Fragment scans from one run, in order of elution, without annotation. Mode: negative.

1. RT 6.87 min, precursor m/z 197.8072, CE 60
# Product m/z,I(rel)
162.8381,100
160.8411,40
61.9868,9

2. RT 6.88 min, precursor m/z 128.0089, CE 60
# Product m/z,I(rel)
60.6681,100
85.2073,87
84.8915,86
54.6915,86
81.0799,83
97.1875,81
58.8539,78
100.6492,75
63.6946,70
62.3462,68

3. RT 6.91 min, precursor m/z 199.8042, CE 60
# Product m/z,I(rel)
162.8379,100
164.8352,81
61.9870,13
166.0949,5
51.9986,4

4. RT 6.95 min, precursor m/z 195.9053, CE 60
# Product m/z,I(rel)
103.9188,100
160.8411,91
61.9869,19

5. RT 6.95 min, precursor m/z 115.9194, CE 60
# Product m/z,I(rel)
99.9244,100
115.9194,9
100.9245,2

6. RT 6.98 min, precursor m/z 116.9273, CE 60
# Product m/z,I(rel)
99.9244,100
116.9272,14
100.9246,12

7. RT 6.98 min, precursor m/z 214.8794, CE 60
# Product m/z,I(rel)
122.8929,100
61.9869,55
144.0078,16

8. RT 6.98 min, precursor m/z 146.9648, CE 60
# Product m/z,I(rel)
61.9869,100
87.9239,18
58.9575,9
103.9188,2

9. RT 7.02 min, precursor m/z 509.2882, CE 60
# Product m/z,I(rel)
78.9575,100
96.9584,13
96.0740,9
490.1065,8
193.8544,8
153.9987,7

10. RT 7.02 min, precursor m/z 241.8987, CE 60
# Product m/z,I(rel)
103.9188,100
61.9870,20

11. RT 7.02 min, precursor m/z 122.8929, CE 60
# Product m/z,I(rel)
117.5820,100
56.1879,97

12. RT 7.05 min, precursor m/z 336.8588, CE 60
# Product m/z,I(rel)
87.9238,100
102.9476,33
58.9575,33
241.4852,30
87.6444,27
83.5239,24
67.4393,22
62.7907,22

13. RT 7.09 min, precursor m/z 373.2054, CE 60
# Product m/z,I(rel)
79.9559,100

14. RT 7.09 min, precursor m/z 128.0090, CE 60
# Product m/z,I(rel)
92.3429,100
96.1305,95
64.3368,89
72.7772,84

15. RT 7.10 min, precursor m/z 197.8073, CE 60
# Product m/z,I(rel)
162.8380,100
160.8410,41
61.9869,7

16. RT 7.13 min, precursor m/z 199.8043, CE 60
# Product m/z,I(rel)
162.8381,100
164.8352,97
61.9869,22
106.9852,4
97.0757,4
157.0649,3
178.2300,3
58.9759,3

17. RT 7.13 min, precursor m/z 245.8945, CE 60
# Product m/z,I(rel)
61.9869,100

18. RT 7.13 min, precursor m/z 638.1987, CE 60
# Product m/z,I(rel)
127.8689,100
129.8664,48
159.8590,28
241.9909,14
128.8773,12

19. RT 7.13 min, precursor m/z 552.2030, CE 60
# Product m/z,I(rel)
78.9576,100
520.9627,5
136.8707,4
252.9501,4
197.7657,4
226.2281,4
61.9866,4
223.2014,4
62.9625,3

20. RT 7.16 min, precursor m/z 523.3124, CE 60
# Product m/z,I(rel)
96.9587,100
474.0144,95
464.8918,84
51.9867,65

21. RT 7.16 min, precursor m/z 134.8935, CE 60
# Product m/z,I(rel)
99.9244,100
134.8933,50
100.9246,11

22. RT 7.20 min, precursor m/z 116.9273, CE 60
# Product m/z,I(rel)
99.9245,100
116.9272,15
100.9246,12

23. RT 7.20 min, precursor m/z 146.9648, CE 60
# Product m/z,I(rel)
61.9869,100
87.9239,10
58.9576,5

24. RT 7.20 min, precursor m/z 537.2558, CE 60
# Product m/z,I(rel)
78.9575,100
61.9869,73
520.9553,19
485.9495,18
499.5422,16
137.0603,15
348.3259,14
74.9416,13

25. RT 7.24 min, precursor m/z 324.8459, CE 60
# Product m/z,I(rel)
92.3425,100
183.0114,32
276.9010,29
137.4600,27
119.1955,27
75.9353,26
83.3101,25
61.3578,24
69.2036,24
68.8264,22
73.7795,22

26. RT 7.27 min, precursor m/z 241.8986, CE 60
# Product m/z,I(rel)
103.9188,100
61.9869,19

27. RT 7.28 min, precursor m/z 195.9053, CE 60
# Product m/z,I(rel)
160.8410,100
103.9188,60
61.9869,13

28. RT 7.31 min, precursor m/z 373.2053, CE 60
# Product m/z,I(rel)
79.9559,100

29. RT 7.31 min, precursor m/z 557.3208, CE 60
# Product m/z,I(rel)
61.9869,100

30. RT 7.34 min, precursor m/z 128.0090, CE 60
# Product m/z,I(rel)
70.6468,100
92.3434,97
98.5863,93
109.7129,91
55.9869,78

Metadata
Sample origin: Rattus norvegicus
MS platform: Thermo Q Exactive Orbitrap
Sample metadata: time: 2 weeks; material: feces; health: CCl4-induced liver fibrosis; treatment: normal saline (CCl4 model control); chromatography: Reversed phase; ACQUITY UPLC HSS T3 (100 x 2.1mm, 1.8um)
Project: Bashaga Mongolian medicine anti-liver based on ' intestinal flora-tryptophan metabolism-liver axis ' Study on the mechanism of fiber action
